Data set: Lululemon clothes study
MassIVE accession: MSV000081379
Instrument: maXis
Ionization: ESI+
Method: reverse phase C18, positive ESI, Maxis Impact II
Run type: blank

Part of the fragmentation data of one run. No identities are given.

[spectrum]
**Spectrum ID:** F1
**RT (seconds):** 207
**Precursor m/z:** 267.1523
m/z	norm. int.
105.074	83
129.088	83
144.956	81
156.878	100
161.132	72
170.070	92
182.778	86
191.093	75
191.107	81
197.013	86

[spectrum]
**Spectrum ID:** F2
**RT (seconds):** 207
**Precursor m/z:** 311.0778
m/z	norm. int.
121.005	17
127.114	16
156.010	21
156.077	31
171.111	17
173.099	16
218.037	15
245.107	39
309.135	29
311.080	100

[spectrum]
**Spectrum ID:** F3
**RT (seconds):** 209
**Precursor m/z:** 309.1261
m/z	norm. int.
156.013	13
163.112	14
183.036	12
218.026	14
227.162	16
245.063	18
249.144	12
280.119	14
293.207	19
309.128	100

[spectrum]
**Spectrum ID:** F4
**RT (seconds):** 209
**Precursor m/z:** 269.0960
m/z	norm. int.
121.051	19
137.094	18
199.149	16
215.069	20
226.121	18
229.060	26
241.058	21
247.109	17
250.149	15
269.099	100

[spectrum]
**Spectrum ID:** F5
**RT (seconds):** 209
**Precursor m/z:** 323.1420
m/z	norm. int.
98.104	95
107.088	68
197.091	75
199.106	73
236.029	80
285.114	73
289.188	73
299.143	88
303.190	77
313.228	100

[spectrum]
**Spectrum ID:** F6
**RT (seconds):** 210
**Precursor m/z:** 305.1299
m/z	norm. int.
113.060	100
137.054	88
152.040	97
153.055	79
162.998	79
181.043	100
238.114	94
263.126	82
269.123	82
298.162	82

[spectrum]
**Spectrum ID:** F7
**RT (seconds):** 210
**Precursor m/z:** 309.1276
m/z	norm. int.
92.054	9
122.094	9
192.129	9
213.114	9
245.132	9
270.143	9
291.199	12
307.151	9
307.189	14
309.130	100

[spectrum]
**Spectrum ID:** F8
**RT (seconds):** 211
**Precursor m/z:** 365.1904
m/z	norm. int.
157.110	19
219.074	20
253.055	26
270.088	21
293.027	21
317.092	25
322.662	26
357.112	45
363.090	22
365.192	100

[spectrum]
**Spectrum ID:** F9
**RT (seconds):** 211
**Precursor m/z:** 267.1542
m/z	norm. int.
115.077	13
131.091	9
143.092	10
177.125	11
205.119	9
249.060	10
249.136	10
257.094	13
260.140	9
267.157	100

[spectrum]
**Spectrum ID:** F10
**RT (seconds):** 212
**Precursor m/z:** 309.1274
m/z	norm. int.
99.045	13
211.115	13
233.192	13
247.053	12
254.969	12
286.124	20
291.155	12
300.108	13
307.146	14
309.130	100

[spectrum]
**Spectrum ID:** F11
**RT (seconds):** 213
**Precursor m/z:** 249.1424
m/z	norm. int.
127.008	13
133.103	18
135.114	16
153.058	17
178.072	15
189.124	15
203.109	14
213.128	15
232.093	15
249.146	100

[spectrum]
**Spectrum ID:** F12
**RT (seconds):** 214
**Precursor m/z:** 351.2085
m/z	norm. int.
133.078	79
197.091	83
235.085	77
263.094	77
291.165	70
293.171	72
317.060	77
328.133	66
349.199	100
349.205	87

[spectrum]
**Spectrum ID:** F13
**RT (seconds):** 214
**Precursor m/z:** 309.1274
m/z	norm. int.
113.963	17
123.084	16
137.101	17
176.980	14
182.046	18
245.044	59
247.056	14
286.072	30
293.211	15
309.130	100

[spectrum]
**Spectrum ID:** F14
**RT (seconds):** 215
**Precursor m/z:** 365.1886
m/z	norm. int.
123.040	33
210.185	29
263.113	30
282.132	35
328.224	33
349.208	59
363.128	32
363.182	43
363.213	36
365.190	100

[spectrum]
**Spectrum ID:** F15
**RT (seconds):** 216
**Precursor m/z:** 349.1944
m/z	norm. int.
97.073	18
139.111	15
167.030	19
211.130	14
233.195	17
249.158	14
295.093	14
314.173	16
339.162	15
349.199	100

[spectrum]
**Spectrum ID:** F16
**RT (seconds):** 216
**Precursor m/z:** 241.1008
m/z	norm. int.
139.005	58
179.089	100
184.054	77
197.083	58
199.048	58
207.138	94
217.036	75
217.095	54
225.146	63
238.041	56

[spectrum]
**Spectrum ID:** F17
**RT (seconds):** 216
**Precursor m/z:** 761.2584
m/z	norm. int.
134.052	26
181.050	100
199.058	37
254.111	26
283.171	28
343.121	27
344.106	23
363.174	23
383.158	23
437.281	25

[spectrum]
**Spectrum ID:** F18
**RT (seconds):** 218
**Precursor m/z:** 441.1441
m/z	norm. int.
191.109	62
219.074	66
225.116	64
233.081	100
233.109	81
257.066	60
272.088	57
378.234	60
403.276	66
439.250	68

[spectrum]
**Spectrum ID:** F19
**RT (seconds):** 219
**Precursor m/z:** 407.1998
m/z	norm. int.
225.048	17
227.068	13
231.123	12
251.120	40
293.131	13
317.109	13
389.184	19
390.119	13
405.186	34
407.202	100

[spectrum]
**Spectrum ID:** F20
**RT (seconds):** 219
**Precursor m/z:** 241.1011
m/z	norm. int.
153.083	16
165.041	16
184.100	22
189.124	21
194.086	15
210.898	15
215.098	20
222.126	15
223.132	15
241.102	100

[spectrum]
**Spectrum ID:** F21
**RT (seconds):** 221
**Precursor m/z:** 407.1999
m/z	norm. int.
167.107	16
251.125	27
263.162	14
265.138	21
293.142	17
318.117	19
357.093	15
361.173	17
405.021	19
407.204	100

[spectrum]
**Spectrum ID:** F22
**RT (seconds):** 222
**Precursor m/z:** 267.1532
m/z	norm. int.
95.086	20
153.095	16
155.068	22
175.067	19
189.123	21
195.117	16
212.121	29
251.089	19
251.139	17
267.155	100

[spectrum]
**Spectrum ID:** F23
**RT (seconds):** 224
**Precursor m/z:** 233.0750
m/z	norm. int.
131.087	23
139.123	21
151.071	17
173.093	16
193.102	17
212.091	23
218.076	17
224.098	19
233.076	100

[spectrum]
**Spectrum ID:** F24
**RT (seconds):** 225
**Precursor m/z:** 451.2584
m/z	norm. int.
212.094	32
235.097	44
246.133	33
356.186	38
411.224	35
413.211	39
433.276	43
449.212	47
449.250	66
451.264	100

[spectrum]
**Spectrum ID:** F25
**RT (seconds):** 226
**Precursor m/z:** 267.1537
m/z	norm. int.
95.041	23
97.063	22
123.042	22
173.104	25
186.099	25
201.064	29
231.132	21
235.002	34
250.946	26
267.155	100

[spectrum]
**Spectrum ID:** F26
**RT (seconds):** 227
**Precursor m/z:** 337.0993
m/z	norm. int.
111.083	24
173.057	22
199.011	28
210.087	33
214.042	30
239.111	28
257.152	26
303.059	24
335.187	69
337.104	100

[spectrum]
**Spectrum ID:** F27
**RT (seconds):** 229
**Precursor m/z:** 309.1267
m/z	norm. int.
121.069	73
161.130	68
176.157	77
185.128	100
194.036	100
209.115	91
211.162	77
277.104	86
287.078	73
290.174	73

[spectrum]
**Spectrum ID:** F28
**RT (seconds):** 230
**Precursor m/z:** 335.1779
m/z	norm. int.
177.025	8
186.010	10
219.065	12
257.079	15
275.010	8
291.155	8
317.135	14
319.200	10
325.164	8
335.182	100

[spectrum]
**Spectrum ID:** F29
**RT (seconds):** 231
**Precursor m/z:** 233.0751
m/z	norm. int.
95.084	12
112.083	12
185.074	13
189.023	12
201.087	15
213.091	16
216.002	11
221.089	12
228.009	14
233.079	100

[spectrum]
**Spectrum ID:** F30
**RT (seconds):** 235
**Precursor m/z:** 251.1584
m/z	norm. int.
105.070	6
149.132	6
162.102	8
174.085	7
177.120	6
193.000	6
214.920	6
234.133	8
243.917	7
251.162	100

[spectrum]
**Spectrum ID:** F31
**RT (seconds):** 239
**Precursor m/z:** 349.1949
m/z	norm. int.
99.039	28
113.059	21
123.044	32
133.105	22
175.069	24
198.090	27
245.066	22
323.281	28
329.093	22
349.199	100

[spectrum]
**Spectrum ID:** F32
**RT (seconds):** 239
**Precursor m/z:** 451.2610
m/z	norm. int.
109.063	19
123.047	21
265.146	19
290.166	20
349.192	27
351.205	20
401.266	19
449.245	38
449.300	19
451.264	100

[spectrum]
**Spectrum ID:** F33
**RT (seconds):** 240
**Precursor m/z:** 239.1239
m/z	norm. int.
83.083	22
105.033	40
117.088	15
156.046	21
163.038	17
163.076	100
164.074	17
164.108	12
165.097	11
203.136	15

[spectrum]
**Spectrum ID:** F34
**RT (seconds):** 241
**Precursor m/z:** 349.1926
m/z	norm. int.
179.121	67
183.012	81
193.099	79
259.087	64
291.161	69
293.166	76
306.138	98
331.109	74
333.161	62
347.184	100

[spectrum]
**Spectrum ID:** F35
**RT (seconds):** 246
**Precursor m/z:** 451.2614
m/z	norm. int.
160.998	15
227.123	15
242.126	14
275.059	13
309.167	17
335.183	29
343.818	17
415.249	13
449.250	17
451.268	100

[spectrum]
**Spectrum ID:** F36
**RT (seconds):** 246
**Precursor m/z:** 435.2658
m/z	norm. int.
209.082	54
209.106	86
227.128	55
244.901	54
262.122	52
295.123	57
377.210	59
401.211	100
433.214	62
433.254	64

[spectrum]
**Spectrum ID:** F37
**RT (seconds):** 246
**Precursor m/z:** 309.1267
m/z	norm. int.
135.082	11
153.092	11
159.083	14
173.112	12
185.114	11
205.123	12
215.022	11
247.069	12
271.044	12
309.131	100

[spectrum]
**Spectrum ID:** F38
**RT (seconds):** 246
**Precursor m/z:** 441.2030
m/z	norm. int.
141.055	77
211.103	82
213.125	73
237.132	100
259.075	80
262.103	70
323.145	73
338.099	77
406.024	77
433.653	70

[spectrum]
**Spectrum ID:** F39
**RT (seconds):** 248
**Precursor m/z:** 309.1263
m/z	norm. int.
151.081	69
175.072	67
216.084	64
217.118	74
221.104	74
251.903	90
275.205	79
278.153	67
295.154	88
307.153	100

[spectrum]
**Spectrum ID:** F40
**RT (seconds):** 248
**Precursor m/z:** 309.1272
m/z	norm. int.
107.053	19
157.123	23
224.096	25
227.132	20
275.201	21
290.181	20
293.174	22
302.082	19
307.171	23
309.130	100

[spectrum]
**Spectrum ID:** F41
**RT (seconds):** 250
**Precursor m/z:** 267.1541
m/z	norm. int.
99.947	14
107.045	18
123.038	25
191.110	15
209.115	22
214.092	23
243.088	20
245.104	18
248.897	11
267.156	100

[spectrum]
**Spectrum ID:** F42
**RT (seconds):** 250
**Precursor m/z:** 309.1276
m/z	norm. int.
127.109	10
146.059	10
163.110	11
164.116	17
175.112	10
193.155	14
219.971	12
222.103	19
231.105	11
309.131	100

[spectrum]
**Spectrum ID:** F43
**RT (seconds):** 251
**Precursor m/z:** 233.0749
m/z	norm. int.
119.066	19
193.088	17
195.030	15
195.067	16
213.073	29
213.102	21
216.130	21
219.053	25
225.104	25
233.078	100

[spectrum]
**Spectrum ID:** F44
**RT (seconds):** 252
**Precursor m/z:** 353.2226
m/z	norm. int.
135.077	54
153.988	70
262.145	53
291.189	51
292.172	53
309.173	58
313.111	53
317.173	49
331.203	61
351.221	100

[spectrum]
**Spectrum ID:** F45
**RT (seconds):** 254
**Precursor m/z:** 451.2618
m/z	norm. int.
123.075	24
171.979	25
250.121	26
263.120	22
285.131	23
289.052	26
348.190	26
435.268	30
449.250	81
451.269	100

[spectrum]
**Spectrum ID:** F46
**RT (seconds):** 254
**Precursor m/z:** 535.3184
m/z	norm. int.
109.073	25
143.104	23
179.039	22
179.109	18
261.124	19
267.118	20
333.167	21
357.127	25
533.292	32
535.325	100

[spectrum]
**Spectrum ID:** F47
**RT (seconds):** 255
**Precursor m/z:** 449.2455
m/z	norm. int.
259.154	25
298.159	20
320.085	19
333.167	19
341.657	19
391.213	19
411.184	21
430.247	19
447.230	25
449.249	100

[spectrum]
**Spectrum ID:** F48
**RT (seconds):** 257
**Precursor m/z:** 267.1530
m/z	norm. int.
96.086	63
172.099	77
197.018	40
199.064	100
203.085	63
209.051	40
209.115	40
227.955	44
242.076	44
251.155	52

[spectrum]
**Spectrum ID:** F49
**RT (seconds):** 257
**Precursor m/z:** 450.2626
m/z	norm. int.
109.065	27
165.054	21
189.113	24
227.129	62
228.129	23
233.076	30
245.139	100
266.149	22
397.222	22
415.229	61

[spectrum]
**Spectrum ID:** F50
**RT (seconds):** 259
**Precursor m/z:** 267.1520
m/z	norm. int.
99.045	88
113.973	76
165.089	56
191.148	97
197.116	94
207.098	76
209.118	100
241.079	62
249.158	74
259.787	59

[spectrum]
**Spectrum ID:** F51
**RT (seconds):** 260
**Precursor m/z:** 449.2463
m/z	norm. int.
163.110	23
189.113	38
227.127	74
233.071	22
245.139	66
397.221	55
415.234	100
416.239	26
436.066	23
449.248	57

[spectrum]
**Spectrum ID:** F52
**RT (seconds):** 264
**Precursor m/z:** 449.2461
m/z	norm. int.
85.065	25
249.111	30
308.166	25
318.658	28
351.202	25
367.204	28
403.156	32
428.147	32
440.481	26
449.251	100

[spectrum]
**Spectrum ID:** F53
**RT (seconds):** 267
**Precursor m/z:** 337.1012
m/z	norm. int.
232.093	20
241.160	21
243.053	24
243.134	24
249.053	25
262.094	26
301.093	29
335.182	45
335.233	22
337.104	100

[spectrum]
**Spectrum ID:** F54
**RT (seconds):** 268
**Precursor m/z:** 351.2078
m/z	norm. int.
183.109	24
229.039	24
233.113	22
238.083	23
248.118	18
288.903	21
294.905	20
330.678	28
349.195	34
351.211	100

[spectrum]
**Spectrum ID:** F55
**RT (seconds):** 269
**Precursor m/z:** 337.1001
m/z	norm. int.
97.100	15
114.037	20
160.980	15
209.109	18
226.169	18
251.088	20
299.232	16
327.127	21
335.182	60
337.103	100

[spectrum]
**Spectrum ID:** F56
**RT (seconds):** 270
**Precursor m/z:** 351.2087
m/z	norm. int.
123.115	77
151.095	77
167.081	82
211.098	85
222.091	90
267.111	82
292.149	85
314.240	82
343.159	90
349.194	100

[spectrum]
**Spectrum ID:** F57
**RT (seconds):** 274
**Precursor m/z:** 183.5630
m/z	norm. int.
124.991	88
143.997	39
153.051	43
161.001	39
163.051	42
172.057	40
175.027	43
179.025	64
181.060	100
181.137	54

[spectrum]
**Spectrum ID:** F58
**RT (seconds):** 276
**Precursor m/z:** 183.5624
m/z	norm. int.
116.967	32
124.993	51
131.980	26
143.004	30
155.070	27
159.969	45
160.968	34
172.058	100
179.022	29
181.063	49

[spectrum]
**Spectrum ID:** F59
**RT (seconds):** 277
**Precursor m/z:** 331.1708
m/z	norm. int.
77.943	10
107.106	10
112.999	12
113.059	100
114.062	11
125.063	14
220.107	10
277.114	11
294.194	10
323.944	13

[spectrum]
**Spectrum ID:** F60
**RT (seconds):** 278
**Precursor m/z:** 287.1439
m/z	norm. int.
113.060	100
115.075	17
172.076	17
227.129	14
228.891	15
247.095	15
269.146	16
270.206	18
279.120	16
285.292	14

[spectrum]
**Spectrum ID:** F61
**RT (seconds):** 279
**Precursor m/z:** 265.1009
m/z	norm. int.
97.063	51
105.070	51
114.063	60
217.197	53
221.169	58
230.140	58
247.040	67
250.152	53
252.928	60
253.090	100

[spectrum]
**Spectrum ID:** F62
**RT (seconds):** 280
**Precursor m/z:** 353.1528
m/z	norm. int.
107.096	29
125.096	24
141.122	26
217.021	30
237.083	25
306.692	26
336.242	36
337.195	25
350.989	30
353.157	100

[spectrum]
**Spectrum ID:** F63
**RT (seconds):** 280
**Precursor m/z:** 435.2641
m/z	norm. int.
102.058	17
148.088	17
199.081	19
246.149	19
333.134	18
337.200	18
417.260	20
433.180	19
433.259	41
435.270	100

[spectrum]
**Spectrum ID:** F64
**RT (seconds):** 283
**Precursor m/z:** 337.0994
m/z	norm. int.
127.077	43
204.097	51
231.123	32
239.123	38
270.989	34
280.142	33
292.904	34
295.123	34
317.210	42
335.218	100

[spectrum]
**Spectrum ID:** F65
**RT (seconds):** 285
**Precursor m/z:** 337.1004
m/z	norm. int.
107.084	64
161.129	45
175.069	41
181.048	59
201.126	44
235.127	44
239.240	50
285.074	45
319.223	42
330.131	100

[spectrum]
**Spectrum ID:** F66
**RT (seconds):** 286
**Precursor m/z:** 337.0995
m/z	norm. int.
87.045	74
105.072	62
177.093	70
230.926	55
252.868	77
269.113	100
275.237	62
299.239	60
321.172	74
335.185	60

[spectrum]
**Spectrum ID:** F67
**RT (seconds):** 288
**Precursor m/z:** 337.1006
m/z	norm. int.
79.056	100
101.027	69
107.084	74
113.097	82
178.089	67
235.089	69
247.131	82
305.779	85
335.133	72
335.181	79

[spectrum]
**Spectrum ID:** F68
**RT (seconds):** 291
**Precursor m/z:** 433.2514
m/z	norm. int.
109.105	21
191.108	25
267.134	24
280.136	20
287.101	19
291.097	21
324.145	18
358.106	19
384.671	25
433.253	100

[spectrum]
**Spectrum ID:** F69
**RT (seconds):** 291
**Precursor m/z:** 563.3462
m/z	norm. int.
127.080	54
230.197	60
267.143	75
302.061	58
319.166	62
346.166	69
405.278	56
472.187	60
561.267	96
561.350	100

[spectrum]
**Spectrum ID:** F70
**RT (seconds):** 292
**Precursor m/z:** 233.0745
m/z	norm. int.
166.929	100
217.045	81

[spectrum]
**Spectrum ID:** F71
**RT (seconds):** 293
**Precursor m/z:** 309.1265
m/z	norm. int.
113.057	91
125.061	86
131.089	77
177.123	66
212.942	70
235.060	77
247.141	66
280.900	66
301.100	100
307.156	84

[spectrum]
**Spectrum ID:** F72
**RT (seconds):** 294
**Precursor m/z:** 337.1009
m/z	norm. int.
105.068	13
119.070	13
125.090	15
139.113	13
152.047	12
243.032	12
317.887	16
326.660	14
335.173	12
337.104	100

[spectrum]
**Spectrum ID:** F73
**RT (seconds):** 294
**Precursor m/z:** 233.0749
m/z	norm. int.
91.053	18
123.122	21
149.129	18
177.070	20
185.972	24
199.132	20
201.115	15
213.932	9
217.195	14
233.077	100

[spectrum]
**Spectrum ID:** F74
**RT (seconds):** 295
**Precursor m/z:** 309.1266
m/z	norm. int.
194.944	10
197.133	11
241.154	8
250.095	10
285.168	9
289.150	9
291.131	9
298.132	14
301.909	12
309.130	100

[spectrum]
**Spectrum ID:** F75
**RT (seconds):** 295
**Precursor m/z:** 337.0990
m/z	norm. int.
97.096	60
123.040	67
235.097	82
250.124	100
293.081	67
319.196	73
327.146	71
331.178	71
335.162	78
335.217	87

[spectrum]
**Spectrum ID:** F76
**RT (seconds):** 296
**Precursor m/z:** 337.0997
m/z	norm. int.
206.033	68
213.021	55
214.118	55
214.150	100
236.158	59
237.112	80
255.064	68
303.232	68
326.131	86
335.133	57

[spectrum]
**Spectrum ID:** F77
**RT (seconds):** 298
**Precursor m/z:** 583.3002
m/z	norm. int.
195.100	15
213.108	14
318.132	14
345.178	12
395.201	16
401.865	14
436.665	13
487.195	12
567.317	14
583.306	100

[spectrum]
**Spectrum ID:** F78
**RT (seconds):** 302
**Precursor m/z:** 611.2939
m/z	norm. int.
207.076	59
211.096	89
227.129	64
245.067	52
245.141	51
261.166	52
315.223	52
423.194	98
424.198	100
437.210	56

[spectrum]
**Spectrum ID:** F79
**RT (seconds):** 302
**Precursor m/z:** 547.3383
m/z	norm. int.
125.097	79
171.102	34
213.097	32
249.155	56
359.247	53
369.228	68
387.238	100
529.336	50
545.274	37
545.341	57

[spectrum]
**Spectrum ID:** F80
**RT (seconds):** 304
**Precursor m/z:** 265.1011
m/z	norm. int.
99.085	26
135.117	29
145.100	31
165.100	31
214.048	25
219.142	21
224.081	25
248.125	21
249.158	26
265.104	100

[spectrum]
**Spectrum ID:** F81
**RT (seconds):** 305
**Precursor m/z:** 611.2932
m/z	norm. int.
133.971	70
244.110	72
256.061	70
259.088	64
260.156	70
315.243	74
423.203	100
550.462	74
572.899	70
609.347	70

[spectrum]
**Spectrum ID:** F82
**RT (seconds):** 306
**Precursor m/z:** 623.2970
m/z	norm. int.
191.107	69
267.942	80
314.957	65
347.973	65
357.093	65
379.187	67
398.181	67
437.215	75
439.708	100
621.361	78

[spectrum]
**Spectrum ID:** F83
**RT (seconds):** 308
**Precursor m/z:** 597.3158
m/z	norm. int.
179.108	40
207.170	38
211.092	56
227.099	40
409.223	91
410.225	37
437.214	77
438.215	90
453.249	36
595.345	100

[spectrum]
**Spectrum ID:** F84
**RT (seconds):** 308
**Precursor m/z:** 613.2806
m/z	norm. int.
189.050	36
217.083	41
245.068	51
280.092	34
281.093	36
283.086	55
301.096	38
425.181	100
434.317	38
559.355	38

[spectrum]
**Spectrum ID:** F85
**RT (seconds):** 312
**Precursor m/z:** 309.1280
m/z	norm. int.
97.061	10
181.120	6
218.064	7
226.094	7
237.239	7
259.062	7
290.163	7
291.192	6
307.189	17
309.130	100

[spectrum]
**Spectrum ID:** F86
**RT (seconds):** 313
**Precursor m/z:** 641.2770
m/z	norm. int.
227.058	15
227.127	19
245.073	16
247.134	12
263.083	15
415.158	13
453.177	57
471.188	25
483.190	13
641.286	100

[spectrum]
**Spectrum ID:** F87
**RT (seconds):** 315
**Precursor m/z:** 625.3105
m/z	norm. int.
109.099	48
159.081	51
211.094	65
279.107	49
379.223	47
437.210	100
437.241	76
438.216	68
622.273	51
622.318	54

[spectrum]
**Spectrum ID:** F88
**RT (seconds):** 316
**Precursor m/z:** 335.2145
m/z	norm. int.
177.128	8
189.078	8
206.071	8
217.086	10
257.069	9
277.093	8
315.152	8
315.201	8
325.157	8
335.218	100

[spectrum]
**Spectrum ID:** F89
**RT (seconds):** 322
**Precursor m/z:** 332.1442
m/z	norm. int.
105.033	13
109.100	6
124.120	6
149.060	100
150.064	15
151.051	6
151.071	7
213.148	6
280.122	8
293.146	6

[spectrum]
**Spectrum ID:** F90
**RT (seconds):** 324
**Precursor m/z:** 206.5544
m/z	norm. int.
95.049	13
105.033	100
105.053	16
106.033	15
108.957	13
160.992	49
179.003	70
195.055	19
197.013	33
199.975	17

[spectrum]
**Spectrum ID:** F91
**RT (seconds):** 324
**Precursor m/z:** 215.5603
m/z	norm. int.
105.034	100
155.023	25
178.999	30
186.043	35
195.052	33
197.011	50
197.105	31
197.998	24
204.050	25
213.998	23

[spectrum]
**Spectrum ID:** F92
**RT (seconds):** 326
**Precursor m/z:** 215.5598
m/z	norm. int.
105.036	100
106.040	16
111.115	23
160.991	30
164.992	17
179.004	27
195.053	21
197.012	20
200.980	17
204.050	22

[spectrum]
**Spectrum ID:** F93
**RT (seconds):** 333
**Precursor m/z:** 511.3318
m/z	norm. int.
137.059	83
197.133	75
267.170	77
279.190	83
304.162	100
356.194	77
369.145	98
397.251	80
508.311	80
509.303	100

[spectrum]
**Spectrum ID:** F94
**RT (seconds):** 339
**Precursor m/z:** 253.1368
m/z	norm. int.
99.116	58
109.099	82
135.121	66
191.049	63
200.125	84
207.101	61
219.927	63
231.193	76
236.115	55
236.948	100

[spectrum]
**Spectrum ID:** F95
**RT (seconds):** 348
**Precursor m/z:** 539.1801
m/z	norm. int.
135.077	48
149.056	46
209.158	54
235.198	48
279.170	48
417.157	100
495.170	57
515.236	52
537.236	51
537.307	99

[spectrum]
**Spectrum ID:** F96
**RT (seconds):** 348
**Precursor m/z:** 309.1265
m/z	norm. int.
99.077	12
106.035	10
117.062	9
165.094	11
195.105	12
233.177	10
272.167	11
291.194	9
291.253	9
309.129	100

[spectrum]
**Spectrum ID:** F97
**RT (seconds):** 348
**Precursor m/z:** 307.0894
m/z	norm. int.
95.051	62
109.067	74
187.029	69
197.069	62
199.028	62
227.060	69
246.990	100
283.133	62
284.852	81
291.196	62

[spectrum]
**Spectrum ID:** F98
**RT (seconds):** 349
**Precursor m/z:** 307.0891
m/z	norm. int.
105.035	67
107.082	56
163.069	100
165.092	82
245.871	60
263.087	58
266.214	67
268.102	69
305.138	47
307.089	89

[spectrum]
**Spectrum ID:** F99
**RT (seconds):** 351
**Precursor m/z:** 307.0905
m/z	norm. int.
91.057	54
193.122	32
194.908	32
245.069	37
245.191	34
261.040	38
274.086	40
290.184	32
301.089	45
307.094	100

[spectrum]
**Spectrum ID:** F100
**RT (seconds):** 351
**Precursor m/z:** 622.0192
m/z	norm. int.
173.093	26
189.117	26
307.145	28
331.972	30
350.008	31
351.216	31
525.265	33
541.023	27
619.400	27
622.026	100
